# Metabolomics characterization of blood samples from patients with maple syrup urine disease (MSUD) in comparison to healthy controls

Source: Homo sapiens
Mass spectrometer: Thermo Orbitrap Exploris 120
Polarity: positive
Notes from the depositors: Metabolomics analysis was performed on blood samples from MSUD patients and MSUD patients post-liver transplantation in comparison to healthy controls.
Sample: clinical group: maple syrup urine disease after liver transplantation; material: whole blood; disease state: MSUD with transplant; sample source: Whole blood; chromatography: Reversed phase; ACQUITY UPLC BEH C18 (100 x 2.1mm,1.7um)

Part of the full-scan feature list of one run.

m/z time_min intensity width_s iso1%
267.1202 1.66 2.9e5 3 -
428.1763 1.66 2.2e5 3 -
199.0965 1.66 2.2e5 6 -
246.1699 1.66 2.1e5 2 -
904.7746 1.66 1.3e6 2 -
904.9282 1.66 1.1e6 2 -
904.8512 1.66 1.0e6 2 -
102.0341 1.66 8.4e5 8 -
840.4347 1.66 7.1e5 3 -
385.2196 1.66 4.9e5 3 -
448.2108 1.66 3.6e5 3 -
295.1149 1.66 2.9e5 3 -
146.0601 1.66 2.1e5 2 -
204.1230 1.66 1.8e5 2 -
260.1645 1.67 1.3e6 2 18
290.1598 1.67 4.5e5 4 -
183.1016 1.67 4.5e5 7 -
504.2375 1.67 4.4e5 2 -
468.1257 1.67 2.7e5 2 -
244.1908 1.67 2.5e5 2 -
229.1071 1.67 2.1e5 4 -
325.1257 1.67 1.8e5 4 -
204.1053 1.67 9.3e5 3 -
239.0916 1.67 7.4e5 3 -
169.0859 1.67 5.7e5 5 -
474.6759 1.67 4.8e5 4 -
288.2169 1.67 3.3e5 3 -
363.2377 1.67 3.3e5 3 -
319.1288 1.67 3.3e5 3 -
211.1441 1.67 2.4e5 3 -
211.0965 1.67 2.4e5 5 -
165.0910 1.67 2.1e5 6 -
195.1015 1.67 2.0e5 8 -
337.1256 1.67 2.0e5 5 -
315.1436 1.67 1.9e5 4 -
784.3405 1.67 1.8e5 1 -
147.0652 1.67 1.7e5 2 -
428.2181 1.67 1.5e5 2 -
100.0760 1.67 1.4e5 16 -
310.2012 1.68 7.2e5 2 -
337.1048 1.68 4.7e5 3 -
905.1602 1.68 3.5e5 5 -
367.2379 1.68 2.7e5 2 -
129.0548 1.68 2.3e5 3 -
297.1314 1.68 1.8e5 2 -
135.0805 1.68 5.7e5 3 -
111.5194 1.68 5.3e5 9 -
220.0968 1.68 3.9e5 3 -
123.0555 1.68 3.2e5 12 -
153.0910 1.68 2.4e5 7 -
882.0571 1.68 2.3e5 2 -
500.2060 1.68 1.9e5 2 -
172.1332 1.68 1.7e5 2 -
259.1176 1.68 1.4e5 4 -
273.1670 1.69 4.7e5 3 -
281.1385 1.69 2.8e5 8 -
115.9643 1.69 2.7e5 16 -
475.1775 1.69 1.9e5 4 -
223.0968 1.69 1.6e5 4 -
271.1534 1.69 1.5e5 2 -
215.1280 1.69 1.4e5 6 -
251.1853 1.69 6.6e5 3 -
243.1228 1.69 4.2e5 5 -
241.1072 1.69 3.0e5 5 -
179.1066 1.69 2.8e5 8 -
474.2262 1.69 2.6e5 3 -
182.0812 1.69 2.5e5 3 -
353.1574 1.69 2.4e5 5 -
341.1583 1.69 2.2e5 6 -
309.1307 1.69 2.2e5 6 -
217.1798 1.69 2.1e5 4 -
324.2017 1.69 1.7e5 2 -
355.1745 1.69 1.7e5 7 -
362.1809 1.69 1.6e5 5 -
367.1363 1.69 1.5e5 3 -
401.2533 1.69 1.4e5 4 -
264.1747 1.70 1.1e6 3 22
127.1119 1.70 3.9e5 4 -
316.1755 1.70 3.8e5 6 -
213.1122 1.70 3.1e5 6 -
391.1500 1.70 2.9e5 3 -
265.1043 1.70 2.5e5 3 -
206.0812 1.70 2.3e5 3 -
311.1480 1.70 2.2e5 7 -
145.1224 1.70 2.0e5 3 -
169.1223 1.70 2.0e5 7 -
618.1564 1.70 1.8e5 2 -
306.1910 1.70 1.8e5 4 -
381.1521 1.70 1.5e5 4 -
343.1748 1.70 1.4e5 6 -
357.1908 1.70 1.3e5 6 -
231.1591 1.70 1.3e5 2 -
542.2527 1.70 1.1e5 2 -
301.1183 1.70 7.0e5 3 -
260.1493 1.70 4.2e5 4 -
225.1122 1.70 3.6e5 6 -
137.1326 1.70 2.8e5 4 -
456.3320 1.70 2.6e5 3 -
334.1860 1.70 2.5e5 5 -
477.1391 1.70 2.2e5 3 -
123.0806 1.70 2.1e5 12 -
251.1281 1.70 1.9e5 10 -
246.2428 1.70 1.9e5 2 -
237.1125 1.70 1.8e5 4 -
113.0599 1.70 1.4e5 5 -
241.1799 1.70 1.3e5 3 -
230.1387 1.70 1.1e5 3 -
240.0867 1.70 4.0e5 3 -
255.1230 1.70 3.8e5 5 -
314.2326 1.70 3.6e5 3 -
441.2460 1.70 3.3e5 4 -
278.1903 1.70 2.6e5 2 -
339.1414 1.70 2.5e5 4 -
222.0761 1.70 2.4e5 3 -
285.1334 1.70 2.1e5 6 -
336.2016 1.70 1.8e5 4 -
351.1413 1.70 1.8e5 5 -
376.1962 1.70 1.7e5 6 -
320.1704 1.70 1.6e5 5 -
207.1016 1.70 1.6e5 7 -
201.1121 1.70 1.6e5 4 -
273.1334 1.70 1.5e5 4 -
374.1809 1.70 1.3e5 6 -
279.1593 1.70 1.2e5 7 -
300.1444 1.70 1.2e5 2 -
933.1167 1.70 1.1e5 2 -
227.0914 1.70 1.0e5 1 -
615.1802 1.71 3.5e5 3 44
257.1384 1.71 3.3e5 5 -
167.1067 1.71 2.5e5 8 -
181.1223 1.71 2.4e5 13 -
355.1361 1.71 2.2e5 4 -
261.1267 1.71 1.9e5 2 -
397.1837 1.71 1.9e5 8 -
213.1482 1.71 1.8e5 13 -
409.1833 1.71 1.5e5 7 -
269.0430 1.71 1.5e5 4 -
383.1685 1.71 1.5e5 6 -
112.5193 1.71 1.5e5 4 -
313.1283 1.71 1.3e5 2 -
253.1072 1.71 1.3e5 4 -
437.1781 1.71 1.2e5 6 -
418.2072 1.71 1.2e5 3 -
393.1519 1.71 1.1e5 5 -
251.1027 1.71 1.4e6 3 -
235.0925 1.71 1.2e6 11 9
333.1445 1.71 5.7e5 4 -
329.1594 1.71 4.6e5 7 -
199.1692 1.71 4.2e5 4 -
344.2067 1.71 3.6e5 8 -
332.2068 1.71 3.1e5 8 -
209.1172 1.71 3.1e5 8 -
242.1023 1.71 2.9e5 3 -
346.1860 1.71 2.8e5 6 -
272.1493 1.71 2.8e5 4 -
175.0341 1.71 2.7e5 4 -
241.1435 1.71 2.7e5 9 -
461.1260 1.71 2.6e5 3 67
302.1599 1.71 2.5e5 6 -
155.1067 1.71 2.1e5 12 -
362.2174 1.71 2.0e5 10 -
276.1442 1.71 1.9e5 5 -
318.1547 1.71 1.8e5 6 -
365.1570 1.71 1.8e5 7 -
315.1802 1.71 1.7e5 6 -
258.1336 1.71 1.6e5 6 -
276.1805 1.71 1.6e5 6 -
361.2220 1.71 1.6e5 12 -
274.2013 1.71 1.5e5 9 -
352.2329 1.71 1.5e5 3 -
327.1434 1.71 1.5e5 4 -
287.1491 1.71 1.4e5 5 -
425.1788 1.71 1.1e5 2 -
348.1653 1.71 1.0e5 1 -
274.1649 1.72 8.2e5 3 -
302.1962 1.72 5.3e5 5 -
288.1805 1.72 4.0e5 5 -
269.1386 1.72 4.0e5 8 -
345.2271 1.72 3.6e5 4 -
239.1279 1.72 3.3e5 6 -
323.1465 1.72 2.5e5 8 -
271.1543 1.72 2.4e5 5 -
197.1172 1.72 2.2e5 10 -
223.1330 1.72 2.1e5 12 -
279.1199 1.72 2.0e5 5 -
297.1331 1.72 2.0e5 5 -
218.1387 1.72 1.9e5 5 -
395.1677 1.72 1.9e5 7 -
115.0755 1.72 1.8e5 7 -
334.2224 1.72 1.6e5 9 -
288.1442 1.72 1.6e5 5 -
295.1536 1.72 1.6e5 3 -
388.1966 1.72 1.5e5 6 -
229.1435 1.72 1.5e5 4 -
344.1703 1.72 1.4e5 6 -
439.1943 1.72 1.3e5 5 -
330.1548 1.72 1.2e5 5 -
548.2614 1.72 1.0e5 2 -
116.0708 1.72 9.7e4 3 -
441.2104 1.72 9.5e4 5 -
211.1329 1.72 4.1e5 11 -
309.2271 1.72 3.9e5 3 -
330.1911 1.72 2.7e5 8 -
267.0427 1.72 2.5e5 4 -
109.1014 1.72 2.4e5 5 -
332.1704 1.72 2.4e5 6 -
171.1016 1.72 2.4e5 7 -
304.1754 1.72 2.3e5 6 -
325.1636 1.72 2.1e5 8 -
348.2016 1.72 1.9e5 7 -
301.1646 1.72 1.8e5 7 -
390.2122 1.72 1.8e5 7 -
476.2415 1.72 1.7e5 2 -
369.1899 1.72 1.6e5 9 -
176.0706 1.72 1.4e5 2 -
259.1541 1.72 1.4e5 5 -
407.1674 1.72 1.4e5 6 -
451.1938 1.72 1.3e5 7 -
328.2483 1.72 1.2e5 2 -
449.2144 1.72 1.0e5 2 -
316.2482 1.73 2.5e5 3 -
286.1649 1.73 2.3e5 6 -
331.2092 1.73 2.1e5 3 -
291.1954 1.73 1.6e5 5 -
304.2118 1.73 1.6e5 7 -
550.2776 1.73 1.5e5 6 -
267.1226 1.73 1.5e5 2 -
254.0594 1.73 1.4e5 2 -
432.2228 1.73 1.3e5 5 -
314.1599 1.73 1.2e5 6 -
840.4337 1.73 1.2e5 1 -
191.1066 1.73 1.1e5 5 -
167.0703 1.73 1.0e5 3 -
526.2581 1.73 1.0e5 1 -
346.0094 1.73 8.9e5 14 -
367.2091 1.73 6.1e5 4 -
110.5218 1.73 3.3e5 5 -
933.0610 1.73 2.4e5 4 -
905.0056 1.73 2.2e5 2 -
163.1329 1.73 2.0e5 4 -
460.2543 1.73 1.1e5 5 -
383.1827 1.73 1.1e5 3 -
207.1591 1.74 2.2e5 4 -
337.1624 1.74 2.0e5 8 -
339.1800 1.74 1.9e5 9 -
308.2070 1.74 1.8e5 3 -
404.2278 1.74 1.7e5 7 -
293.1358 1.74 1.6e5 6 -
194.0812 1.74 1.5e5 2 -
331.1289 1.74 1.4e5 5 -
446.2384 1.74 1.4e5 6 -
257.2224 1.74 1.2e5 2 -
256.0968 1.74 9.7e4 2 -
327.2166 1.74 3.8e5 4 -
313.1644 1.74 2.3e5 8 -
265.1437 1.74 2.3e5 8 -
99.0139 1.74 2.2e5 6 -
146.0601 1.74 1.9e5 4 -
193.1223 1.74 1.9e5 9 -
416.2279 1.74 1.9e5 8 -
251.1643 1.74 1.6e5 12 -
402.2123 1.74 1.6e5 8 -
335.1462 1.74 1.6e5 6 -
158.0601 1.74 1.5e5 5 -
212.1645 1.74 1.5e5 3 -
390.2850 1.74 1.5e5 11 -
235.1330 1.74 1.5e5 8 -
494.1923 1.74 1.4e5 3 -
328.1755 1.74 1.4e5 6 -
196.0968 1.74 1.3e5 3 -
329.1954 1.74 1.3e5 5 -
434.2748 1.74 1.2e5 9 -
406.2434 1.74 1.2e5 7 -
448.2542 1.74 1.1e5 3 -
440.3371 1.75 1.2e6 3 31
283.1542 1.75 3.4e5 8 -
253.1437 1.75 2.9e5 9 -
360.2017 1.75 2.9e5 6 -
112.5196 1.75 2.0e5 3 -
309.1693 1.75 1.8e5 11 -
183.1379 1.75 1.7e5 12 -
213.1849 1.75 1.6e5 4 -
342.1911 1.75 1.6e5 8 -
246.1700 1.75 1.5e5 4 -
185.1172 1.75 1.4e5 4 -
207.1380 1.75 1.3e5 11 -
857.3701 1.75 1.3e5 6 -
377.1565 1.75 1.3e5 5 -
205.1223 1.75 1.2e5 6 -
391.1723 1.75 1.1e5 5 -
267.1229 1.75 1.0e5 4 -
428.2640 1.75 1.0e5 1 -
274.2741 1.75 8.5e5 3 17
318.1911 1.75 3.9e5 8 -
255.1129 1.75 3.1e5 3 -
376.2329 1.75 3.0e5 9 -
269.1748 1.75 2.3e5 12 -
216.1958 1.75 1.9e5 3 -
290.1962 1.75 1.8e5 5 -
295.1533 1.75 1.8e5 2 -
177.0870 1.75 1.7e5 11 -
207.1240 1.75 1.4e5 5 -
117.9597 1.75 1.4e5 11 -
393.2251 1.75 1.3e5 11 -
342.2639 1.75 1.2e5 2 -
378.2486 1.75 1.1e5 3 -
362.2537 1.75 1.1e5 9 -
127.0755 1.75 1.0e5 2 -
444.2226 1.75 9.6e4 3 -
183.0781 1.75 2.1e5 3 -
367.1730 1.75 2.0e5 9 -
418.2436 1.75 1.9e5 9 -
437.2145 1.75 1.8e5 9 -
358.1861 1.75 1.8e5 7 -
372.2017 1.75 1.7e5 9 -
552.3294 1.75 1.7e5 4 -
353.1952 1.75 1.7e5 11 -
249.1486 1.75 1.5e5 12 -
395.2048 1.75 1.4e5 10 -
397.2215 1.75 1.2e5 8 -
230.2479 1.76 2.7e5 4 -
300.1806 1.76 2.7e5 8 -
285.1697 1.76 2.6e5 8 -
381.1887 1.76 2.4e5 9 -
83.0605 1.76 2.0e5 14 -
225.1485 1.76 1.8e5 10 -
351.1779 1.76 1.7e5 8 -
442.3527 1.76 1.7e5 4 -
455.2259 1.76 1.2e5 7 -
226.1802 1.76 8.1e5 4 16
344.2795 1.76 4.1e5 3 -
346.2224 1.76 3.5e5 8 -
358.2224 1.76 3.5e5 8 -
438.3214 1.76 3.0e5 4 -
374.2173 1.76 3.0e5 8 -
320.2067 1.76 2.5e5 8 -
237.1486 1.76 2.2e5 9 -
423.1990 1.76 1.7e5 9 -
368.2794 1.76 1.5e5 2 -
370.2224 1.76 1.5e5 9 -
349.1618 1.76 1.5e5 5 -
68.4645 1.76 1.2e5 2 -
472.2541 1.76 1.1e5 4 -
408.2593 1.76 1.0e5 2 -
111.0807 1.76 9.9e4 5 -
244.1907 1.77 7.6e5 4 -
347.1601 1.77 3.2e5 4 -
343.2115 1.77 3.0e5 15 -
297.1698 1.77 2.8e5 7 -
388.2330 1.77 2.7e5 9 -
316.2119 1.77 2.7e5 9 -
255.1592 1.77 2.4e5 14 -
348.2380 1.77 2.4e5 8 -
328.2118 1.77 2.3e5 7 -
508.3119 1.77 2.3e5 4 -
314.1962 1.77 2.1e5 9 -
266.1725 1.77 2.0e5 3 -
432.2590 1.77 1.6e5 11 -
332.2432 1.77 1.5e5 12 -
421.1828 1.77 1.4e5 8 -
244.1544 1.77 1.4e5 4 -
199.1329 1.77 1.4e5 8 -
355.2114 1.77 1.3e5 11 -
384.2957 1.77 1.1e5 2 -
379.1510 1.77 1.0e5 1 -
339.1203 1.77 1.0e5 4 -
110.5219 1.77 5.3e5 2 -
420.2592 1.77 4.2e5 4 -
330.2275 1.77 3.4e5 8 -
464.2854 1.77 3.0e5 4 -
360.2381 1.77 2.8e5 12 -
379.1725 1.77 2.1e5 7 -
239.1643 1.77 1.9e5 11 -
341.1958 1.77 1.9e5 10 -
327.1803 1.77 1.9e5 8 -
386.2173 1.77 1.9e5 11 -
307.1516 1.77 1.8e5 6 -
614.1817 1.77 1.8e5 3 -
407.2037 1.77 1.8e5 9 -
229.1438 1.77 1.6e5 6 -
393.1883 1.77 1.6e5 7 -
272.1856 1.77 1.6e5 8 -
356.2068 1.77 1.4e5 7 -
174.0122 1.77 1.4e5 6 -
405.1877 1.77 1.3e5 6 -
392.2278 1.77 1.3e5 11 -
293.1746 1.77 1.3e5 8 -
284.1856 1.77 1.2e5 6 -
479.2252 1.77 1.2e5 7 -
177.1274 1.77 1.2e5 8 -
298.1650 1.77 1.0e5 2 -
406.2799 1.77 1.0e5 5 -
307.1903 1.77 9.9e4 9 -
387.2741 1.78 6.6e5 5 23
512.3347 1.78 4.2e5 4 27
423.2355 1.78 2.4e5 6 -
439.2306 1.78 1.9e5 8 -
409.2199 1.78 1.8e5 9 -
318.2275 1.78 1.7e5 8 -
779.6101 1.78 1.6e5 6 -
